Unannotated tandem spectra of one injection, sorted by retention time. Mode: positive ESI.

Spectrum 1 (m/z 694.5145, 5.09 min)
694.5162 : 100
579.5345 : 19
492.4800 : 9
664.9820 : 7
474.4720 : 7
654.4225 : 4
448.7811 : 2
692.2960 : 2
419.2493 : 2
610.4019 : 1
669.4647 : 1
280.2668 : 1
236.2385 : 1

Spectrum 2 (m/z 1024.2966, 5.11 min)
1024.3062 : 100
675.5464 : 50
697.5329 : 37
676.5553 : 21
698.5295 : 18
184.0738 : 13
638.4568 : 12
699.5557 : 4
698.4940 : 3
698.5635 : 3
639.4432 : 3
1006.6459 : 3
520.4986 : 1
104.1099 : 1

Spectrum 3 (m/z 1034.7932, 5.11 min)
697.5261 : 100
1034.7947 : 50
638.4542 : 12
514.4612 : 5
644.2863 : 2
698.5228 : 1

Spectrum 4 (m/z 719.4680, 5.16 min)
219.1745 : 100
702.4492 : 92
719.4746 : 77
184.0734 : 31
496.2834 : 12
616.4071 : 10
646.3873 : 5
203.1429 : 2
697.5303 : 1
278.1140 : 1

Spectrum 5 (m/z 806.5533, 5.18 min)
806.5563 : 100
661.4678 : 22
184.0733 : 15
724.5457 : 7
690.4714 : 2
665.4707 : 2
689.4636 : 1
748.5494 : 1
660.4599 : 1
706.4650 : 1
550.3500 : 1
760.5544 : 1
606.4105 : 1
707.3871 : 1

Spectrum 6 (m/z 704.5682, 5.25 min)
704.5691 : 100
184.0735 : 25
185.0764 : 12
186.0784 : 9
686.5573 : 2
187.0823 : 1
701.5649 : 1
124.9987 : 1

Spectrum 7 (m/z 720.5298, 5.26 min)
621.3475 : 100
720.5326 : 66
518.4936 : 5
500.4837 : 4
100.1135 : 4
691.0000 : 4
184.0736 : 2
415.1761 : 2
680.4301 : 2
461.7914 : 1

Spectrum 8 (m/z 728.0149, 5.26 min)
728.0207 : 100
540.4719 : 12
184.0757 : 11
469.2734 : 10
518.4941 : 9
698.4706 : 8
723.5433 : 7
664.4676 : 6
500.4929 : 6
695.4093 : 5
500.4801 : 4
360.9895 : 3
262.2583 : 2
469.3008 : 1

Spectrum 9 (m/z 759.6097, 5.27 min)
701.5596 : 100
184.0737 : 27
759.6029 : 23

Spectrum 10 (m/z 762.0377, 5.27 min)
762.0308 : 100
723.5449 : 91
703.5645 : 60
732.0289 : 46
701.5583 : 36
664.4755 : 30
724.5406 : 29
184.0731 : 27
702.4966 : 18
731.5290 : 16
540.4756 : 12
702.5731 : 10
680.4300 : 9
665.4883 : 7

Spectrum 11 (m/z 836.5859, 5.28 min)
778.5379 : 100
836.5866 : 37
184.0732 : 12
576.5053 : 11
776.4822 : 3
777.4990 : 3
429.3753 : 2
651.5153 : 2
833.8597 : 2
776.5137 : 2

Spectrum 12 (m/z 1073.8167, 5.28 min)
723.5416 : 100
1073.8127 : 69
664.4695 : 14
724.5375 : 6
540.4655 : 3

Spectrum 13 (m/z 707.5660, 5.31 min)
707.5633 : 100
648.4951 : 21
524.5005 : 12
184.0728 : 2
494.4901 : 2
518.4979 : 1
500.4800 : 1
185.0787 : 1
186.0782 : 1

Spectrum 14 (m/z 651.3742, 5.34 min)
595.3220 : 100
539.2454 : 56
231.0786 : 46
159.0794 : 43
215.1429 : 40
253.1229 : 37
271.2097 : 21
595.2996 : 21
175.0181 : 17
219.1752 : 17
309.1748 : 14
365.2481 : 11
88.1141 : 10
307.1596 : 10

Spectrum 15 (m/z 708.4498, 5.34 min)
621.3439 : 100
88.1129 : 36
649.4965 : 12
494.4939 : 5
88.0775 : 4
415.1786 : 4
525.5031 : 4
679.0037 : 3
184.0743 : 3
500.4791 : 3
525.4814 : 2

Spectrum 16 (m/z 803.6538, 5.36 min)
803.6619 : 100
184.0730 : 25
786.5067 : 10
704.5211 : 10
568.3329 : 3
350.1701 : 2
413.2709 : 2
723.5345 : 1
743.4763 : 1
785.6538 : 1
772.5286 : 1
185.0752 : 1
219.1769 : 1
744.4623 : 1

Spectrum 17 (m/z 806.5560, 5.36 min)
806.5571 : 100
661.4657 : 15
184.0734 : 14
621.4361 : 2
537.3394 : 2
724.5450 : 2
748.5447 : 2
650.4361 : 2
606.4122 : 2
185.0755 : 1
550.3553 : 1
660.4659 : 1
706.4643 : 1
760.5552 : 1

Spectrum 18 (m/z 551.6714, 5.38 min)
551.6649 : 100
59.0629 : 23
534.4874 : 15
491.3444 : 4
452.4211 : 4
239.1610 : 3
239.1479 : 3
101.1172 : 3
452.3506 : 2
100.1106 : 2

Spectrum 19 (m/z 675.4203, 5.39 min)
675.4225 : 100
184.0733 : 68
617.1864 : 5
615.1819 : 2
657.5458 : 1
657.5211 : 1
124.9974 : 1

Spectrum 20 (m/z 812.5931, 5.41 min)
754.5356 : 100
812.6031 : 42
184.0728 : 13
753.4449 : 6
627.5244 : 6
794.5982 : 5
703.4990 : 5
711.5518 : 2
753.4850 : 2
627.5479 : 2
782.5120 : 2
263.2349 : 1
753.5411 : 1
629.4620 : 1

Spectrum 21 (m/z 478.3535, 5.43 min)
88.1128 : 100
88.0772 : 42
371.1000 : 23
149.0283 : 15

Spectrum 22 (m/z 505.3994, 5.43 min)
505.3967 : 100
59.0630 : 62
470.3798 : 9
392.2358 : 4
165.0981 : 1

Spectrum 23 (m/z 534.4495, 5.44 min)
534.4470 : 100
88.1143 : 32
88.0769 : 23
397.0500 : 13
439.1115 : 7
517.3265 : 7
475.2964 : 5
88.0913 : 5
363.1756 : 4
517.3537 : 4
439.1321 : 4
429.3850 : 4
70.0661 : 1
100.1141 : 1

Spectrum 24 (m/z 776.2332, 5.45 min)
776.2322 : 100
371.1021 : 44
355.0708 : 41
445.1196 : 26
429.0903 : 24
281.0518 : 19
503.1086 : 18
341.0182 : 16
741.1957 : 16
297.0808 : 8
223.0626 : 7
266.9998 : 7
519.1379 : 6
389.1126 : 3

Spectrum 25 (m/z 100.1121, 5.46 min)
55.0583 : 100
83.0883 : 73
100.1151 : 61
53.0428 : 3
54.8907 : 1

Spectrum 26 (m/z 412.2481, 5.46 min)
412.2487 : 100
100.1133 : 97
83.0896 : 11
156.1373 : 9
297.2755 : 6
55.0608 : 4
156.1466 : 3
325.2855 : 2

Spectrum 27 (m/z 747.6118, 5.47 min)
689.5594 : 100
747.6044 : 34
184.0733 : 29

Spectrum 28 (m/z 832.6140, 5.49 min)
774.5643 : 100
184.0739 : 17
647.4506 : 8
687.4801 : 5
647.4980 : 2
550.3546 : 2
676.4647 : 2
563.3623 : 2
750.5584 : 2
731.5159 : 1
645.4327 : 1
728.5048 : 1
646.4407 : 1

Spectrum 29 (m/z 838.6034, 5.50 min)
780.5522 : 100
838.5980 : 32
184.0739 : 11

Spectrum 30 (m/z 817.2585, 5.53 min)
730.5372 : 100
817.2596 : 58
219.1737 : 23
184.0752 : 13
759.5619 : 12
800.5524 : 12
179.1071 : 12
470.2292 : 11
688.3748 : 10
800.5217 : 8
491.2903 : 6
632.3363 : 6
59.0637 : 5
582.3563 : 4

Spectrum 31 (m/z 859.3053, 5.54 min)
859.3181 : 100
100.1137 : 19
730.5662 : 11
777.5111 : 10
184.0768 : 8
828.4918 : 5
731.5527 : 5
623.5223 : 4
514.3124 : 4
427.2475 : 4
777.5221 : 3
801.5774 : 3
59.0604 : 2
219.1610 : 2

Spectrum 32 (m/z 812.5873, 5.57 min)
754.5377 : 100
812.5801 : 48
184.0735 : 14
627.5259 : 3
752.5183 : 3
794.6024 : 2
576.5071 : 1
626.5267 : 1

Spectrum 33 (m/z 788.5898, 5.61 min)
730.5386 : 100
788.5922 : 45
184.0728 : 16
701.5596 : 2

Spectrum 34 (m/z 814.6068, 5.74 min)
756.5532 : 100
814.6038 : 29
184.0734 : 12
755.4596 : 2
631.4720 : 2

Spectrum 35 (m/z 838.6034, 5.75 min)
780.5532 : 100
838.6055 : 19
184.0731 : 12

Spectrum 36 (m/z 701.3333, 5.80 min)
184.0721 : 100
683.5762 : 12
684.4825 : 7
683.5430 : 5
86.0978 : 3
124.9957 : 3

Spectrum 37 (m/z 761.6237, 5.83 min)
703.5750 : 100
184.0738 : 26
761.6137 : 21
685.5641 : 1

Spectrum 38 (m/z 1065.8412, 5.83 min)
703.5748 : 100
725.5540 : 60
1065.8429 : 44
184.0723 : 18
666.4790 : 16
704.5794 : 7
542.4929 : 5
726.5583 : 2
886.6647 : 2
714.5607 : 1
685.5944 : 1
886.6323 : 1

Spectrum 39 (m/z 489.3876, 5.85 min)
489.3917 : 100
429.3725 : 89
177.0914 : 15
149.0975 : 10
137.0980 : 8
165.0923 : 8
472.3282 : 7
131.0861 : 7
359.2846 : 5
373.3212 : 5
345.2800 : 4
159.0849 : 4
219.1346 : 4
191.1442 : 3

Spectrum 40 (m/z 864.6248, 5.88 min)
806.5679 : 100
864.6210 : 29
604.5377 : 21
184.0733 : 11
846.6214 : 7
603.5330 : 3
522.5163 : 3
521.5104 : 2
520.5123 : 1

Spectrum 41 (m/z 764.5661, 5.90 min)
706.5371 : 100
764.5576 : 79
184.0738 : 23
623.4999 : 19
337.2727 : 1

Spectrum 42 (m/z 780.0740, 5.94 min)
184.0736 : 100
720.4677 : 14
596.4731 : 12
721.4738 : 6
597.4783 : 5
756.5557 : 4

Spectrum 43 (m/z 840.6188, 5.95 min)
782.5706 : 100
840.6093 : 37
184.0741 : 13
653.5558 : 1

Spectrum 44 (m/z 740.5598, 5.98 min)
740.5500 : 100
599.5034 : 59
184.0729 : 14
681.4999 : 3
729.5888 : 2
557.5064 : 1
692.5001 : 1
568.5134 : 1
263.2355 : 1

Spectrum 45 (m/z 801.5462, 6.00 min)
801.5515 : 100
219.1741 : 59
784.5232 : 11
184.0739 : 4
728.4646 : 2
203.1422 : 1
742.5208 : 1
742.4858 : 1
618.5276 : 1
682.4471 : 1

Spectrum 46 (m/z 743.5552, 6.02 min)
743.5492 : 100
732.5515 : 61
602.5114 : 21
184.0714 : 18
571.4617 : 9
684.4791 : 7
695.4686 : 7
600.5117 : 5
601.5032 : 4
733.5381 : 4
695.4435 : 3
476.3095 : 3
185.0780 : 2
549.4689 : 2

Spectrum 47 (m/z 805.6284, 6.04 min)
805.6177 : 100
184.0738 : 26
746.4789 : 7
622.4898 : 5
782.5728 : 4
732.5540 : 3
745.4774 : 1
621.4852 : 1
787.6100 : 1
600.5143 : 1
769.4678 : 1
146.9821 : 1
645.4865 : 1
781.5427 : 1

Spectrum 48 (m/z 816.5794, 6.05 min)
816.5881 : 100
807.5685 : 66
808.5732 : 63
184.0736 : 33
806.5667 : 28
809.5835 : 24
733.5525 : 9
627.5301 : 6
185.0777 : 3
758.5665 : 2
633.4890 : 2
757.4754 : 2
804.5513 : 1
629.5323 : 1

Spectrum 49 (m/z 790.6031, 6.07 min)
732.5538 : 100
184.0733 : 29
649.5165 : 9
605.5460 : 4
604.5381 : 3
756.5600 : 2
757.5623 : 2

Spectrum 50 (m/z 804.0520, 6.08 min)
783.5734 : 100
184.0735 : 94
782.5712 : 86
784.5729 : 56
185.0770 : 13
621.4794 : 12
745.4942 : 9
603.5521 : 6
785.5889 : 4
124.9992 : 3
745.5657 : 3
603.5267 : 3
604.5361 : 3
745.4526 : 3

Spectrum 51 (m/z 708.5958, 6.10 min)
708.5974 : 100
184.0741 : 26
185.0768 : 9
186.0767 : 8
706.3485 : 1
124.9987 : 1
691.5223 : 1

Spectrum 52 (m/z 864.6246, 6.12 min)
806.5679 : 100
864.6217 : 20
184.0728 : 10

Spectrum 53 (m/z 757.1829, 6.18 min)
184.0746 : 100
185.0759 : 17

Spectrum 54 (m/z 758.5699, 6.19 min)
758.5646 : 100
184.0720 : 34
756.1477 : 7
124.9994 : 4
184.8578 : 3
496.3383 : 3
185.0633 : 3
185.1672 : 2
184.9658 : 2
86.0975 : 2
502.3289 : 1
575.5007 : 1
166.0624 : 1
478.3289 : 1

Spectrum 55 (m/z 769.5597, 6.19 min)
758.5682 : 100
184.0726 : 25
721.4743 : 16
597.4849 : 13
759.5739 : 11
761.5805 : 4
760.5812 : 3
762.5750 : 3
502.3256 : 3
575.4974 : 2
185.0731 : 1
146.9820 : 1
722.4918 : 1
575.5121 : 1

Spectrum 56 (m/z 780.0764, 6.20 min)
759.5711 : 100
758.5674 : 62
760.5748 : 44
184.0737 : 42
721.4820 : 21
597.4894 : 14
185.0770 : 5
575.5067 : 5
146.9818 : 2
125.0002 : 1

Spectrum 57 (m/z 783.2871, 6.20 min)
184.0731 : 100
185.0764 : 25
781.0726 : 5
125.0001 : 5
86.0979 : 2

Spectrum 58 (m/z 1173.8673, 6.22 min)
758.5690 : 100
780.5436 : 60
759.5636 : 39
808.5894 : 37
782.5767 : 33
184.0731 : 27
805.5367 : 27
784.5717 : 26
721.4759 : 25
780.5638 : 24
782.5626 : 17
804.5330 : 15
809.5743 : 14
772.5063 : 14

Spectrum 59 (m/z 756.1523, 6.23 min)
184.0729 : 100
185.0772 : 6
753.5834 : 2
754.1154 : 2

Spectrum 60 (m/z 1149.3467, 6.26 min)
758.5674 : 100
780.5538 : 48
781.5528 : 46
1149.3414 : 42
782.5645 : 42
759.5730 : 33
184.0734 : 11
760.5796 : 9
721.4745 : 5
722.4830 : 3
783.5615 : 2
597.4856 : 2
598.4825 : 1
1021.2105 : 1

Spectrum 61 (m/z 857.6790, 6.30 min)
758.5691 : 100
184.0742 : 11
784.5856 : 5
219.1741 : 3
275.2382 : 1
797.5162 : 1
840.5988 : 1

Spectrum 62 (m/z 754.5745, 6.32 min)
754.5673 : 100
184.0724 : 19
582.5433 : 12
599.5024 : 7
580.5368 : 5
581.5372 : 3
579.5369 : 1
732.5545 : 1
613.5247 : 1
313.2771 : 1

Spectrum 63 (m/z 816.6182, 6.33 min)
758.5699 : 100
184.0728 : 26
675.5302 : 4
576.5094 : 3
717.5287 : 3
631.5569 : 2
575.5044 : 1
808.5890 : 1

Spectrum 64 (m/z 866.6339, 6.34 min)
808.5823 : 100
866.6290 : 30
184.0726 : 11
626.5166 : 2
783.5660 : 1
767.5375 : 1
681.5905 : 1
606.5428 : 1
504.3493 : 1
502.3300 : 1

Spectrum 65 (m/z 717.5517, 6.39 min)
717.5602 : 100
576.5059 : 85
184.0736 : 28
575.5007 : 7
185.0759 : 2

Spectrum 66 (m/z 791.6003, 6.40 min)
184.0739 : 100
606.5541 : 87
650.5227 : 51
185.0764 : 16
605.5490 : 9
551.3321 : 3
649.5170 : 3

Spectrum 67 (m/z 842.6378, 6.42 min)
784.5844 : 100
842.6324 : 22
184.0734 : 13

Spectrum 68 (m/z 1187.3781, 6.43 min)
806.5681 : 100
784.5841 : 78
807.5709 : 12
747.4918 : 8
785.5884 : 8
184.0745 : 7
772.5688 : 6
623.5048 : 5
808.5870 : 4
831.5767 : 3
758.5674 : 2
782.5770 : 2
772.6044 : 2
830.5797 : 2

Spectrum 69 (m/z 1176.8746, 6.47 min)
784.5841 : 100
785.5866 : 49
184.0732 : 12
786.5997 : 8
767.5825 : 7
766.5770 : 7
810.5998 : 6
731.5985 : 4
758.5845 : 4
773.6033 : 3
768.5924 : 3
809.5812 : 3
808.5627 : 3
806.5851 : 3

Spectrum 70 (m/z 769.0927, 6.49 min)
184.0733 : 100
185.0771 : 24
753.5864 : 19
186.0771 : 10
731.6082 : 8
125.0003 : 4
627.5129 : 3
623.4995 : 3
570.5194 : 3
694.5235 : 3
528.3339 : 3
579.5383 : 3
527.3293 : 2
86.0982 : 2

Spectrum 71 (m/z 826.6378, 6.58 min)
768.5901 : 100
826.6335 : 29
184.0735 : 14

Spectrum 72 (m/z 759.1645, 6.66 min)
184.0733 : 100
185.0765 : 14
125.0004 : 3
186.0777 : 1
86.0978 : 1

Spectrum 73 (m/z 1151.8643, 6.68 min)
782.5621 : 100
760.5802 : 85
1151.8593 : 60
783.5692 : 48
761.5865 : 41
184.0726 : 9
723.4957 : 8
724.4883 : 4
599.4985 : 4
784.5749 : 4
1148.1467 : 2
600.4990 : 2
762.5969 : 2
478.3268 : 1

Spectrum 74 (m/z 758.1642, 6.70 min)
184.0736 : 100
185.0765 : 4
124.9993 : 2

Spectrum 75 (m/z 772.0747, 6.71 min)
184.0739 : 100
760.5807 : 46
761.5863 : 39
772.0698 : 14
185.0766 : 14
599.5002 : 6
724.4996 : 5
723.5004 : 4
600.5045 : 3
125.0003 : 3
504.3496 : 2
578.5188 : 2
86.0976 : 2
577.5172 : 2

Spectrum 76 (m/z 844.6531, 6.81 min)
786.5998 : 100
184.0732 : 12

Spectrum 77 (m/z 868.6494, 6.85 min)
810.6019 : 100
184.0732 : 12
502.3281 : 2
808.5850 : 2
808.5591 : 1

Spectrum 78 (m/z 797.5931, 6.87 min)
786.5999 : 100
184.0736 : 98
608.5685 : 33
749.5094 : 14
185.0766 : 12
625.5170 : 11
787.6063 : 7
607.5682 : 4
628.5406 : 3
502.3312 : 3
603.5284 : 3

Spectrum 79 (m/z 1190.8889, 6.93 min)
1190.8715 : 100
808.5818 : 55
786.5992 : 40
787.6049 : 25
809.5878 : 23
788.6047 : 7
184.0743 : 5
749.5059 : 3
812.6215 : 3
810.5815 : 2
782.5724 : 1
775.5884 : 1
625.5214 : 1
800.6506 : 1

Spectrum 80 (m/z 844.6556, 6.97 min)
786.6016 : 100
844.6510 : 25
184.0740 : 11
745.5596 : 4
604.5385 : 3

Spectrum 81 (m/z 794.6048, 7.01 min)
794.5967 : 100
653.5500 : 44
184.0736 : 15
367.3209 : 1
792.0618 : 1

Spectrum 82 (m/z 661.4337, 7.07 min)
661.4408 : 100
549.3011 : 18
605.3693 : 17
493.2381 : 14
264.2660 : 10
252.2736 : 6
282.2780 : 4
605.3959 : 3
549.3306 : 3
493.2676 : 3
437.1775 : 2

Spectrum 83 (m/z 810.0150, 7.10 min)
184.0727 : 100
750.5200 : 15
626.5259 : 14
807.6265 : 4
185.0739 : 4
750.5669 : 3
782.6412 : 3
626.5761 : 3
125.0004 : 3
507.3652 : 3
785.6489 : 2
625.5090 : 2
749.5065 : 2
604.5276 : 2

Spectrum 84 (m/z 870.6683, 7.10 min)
812.6145 : 100
870.6656 : 26
184.0733 : 10

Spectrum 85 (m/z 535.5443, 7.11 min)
265.2721 : 100
264.2692 : 89
517.5165 : 24
283.2827 : 13
282.2786 : 12
252.2690 : 9
253.2713 : 8
505.5206 : 8
270.2772 : 2
271.2814 : 2
533.8192 : 2

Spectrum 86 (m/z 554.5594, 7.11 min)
536.5310 : 100
265.2720 : 35
266.2749 : 19
264.2690 : 17
518.5197 : 10
283.2820 : 4
534.5244 : 4
282.2797 : 3
253.2708 : 3
506.5176 : 3
284.2857 : 2
252.2687 : 2
254.2764 : 1

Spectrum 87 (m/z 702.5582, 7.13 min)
339.2899 : 100
364.2610 : 48
561.5231 : 34
313.2725 : 17
311.2585 : 10
390.2766 : 9
462.3018 : 8
392.2952 : 6
684.5278 : 5
266.2819 : 5
279.2720 : 4
265.2510 : 2
438.2997 : 2
305.2832 : 2

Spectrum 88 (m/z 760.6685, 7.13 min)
184.0727 : 100
185.0758 : 31
742.6306 : 10
758.2092 : 5
124.9992 : 4
86.0972 : 1

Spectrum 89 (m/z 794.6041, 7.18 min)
794.6012 : 100
653.5502 : 22
184.0734 : 16
735.5297 : 1
526.3281 : 1

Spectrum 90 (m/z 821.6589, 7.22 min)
763.6024 : 100
184.0730 : 57
581.5408 : 13
579.5343 : 11
720.5536 : 11
722.5556 : 11
762.5956 : 8
185.0769 : 8
580.5364 : 6
721.5612 : 3
680.5623 : 2

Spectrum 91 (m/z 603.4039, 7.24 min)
585.5885 : 100
88.1144 : 26
88.0767 : 13

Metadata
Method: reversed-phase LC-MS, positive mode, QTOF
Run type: pooled QC
Title: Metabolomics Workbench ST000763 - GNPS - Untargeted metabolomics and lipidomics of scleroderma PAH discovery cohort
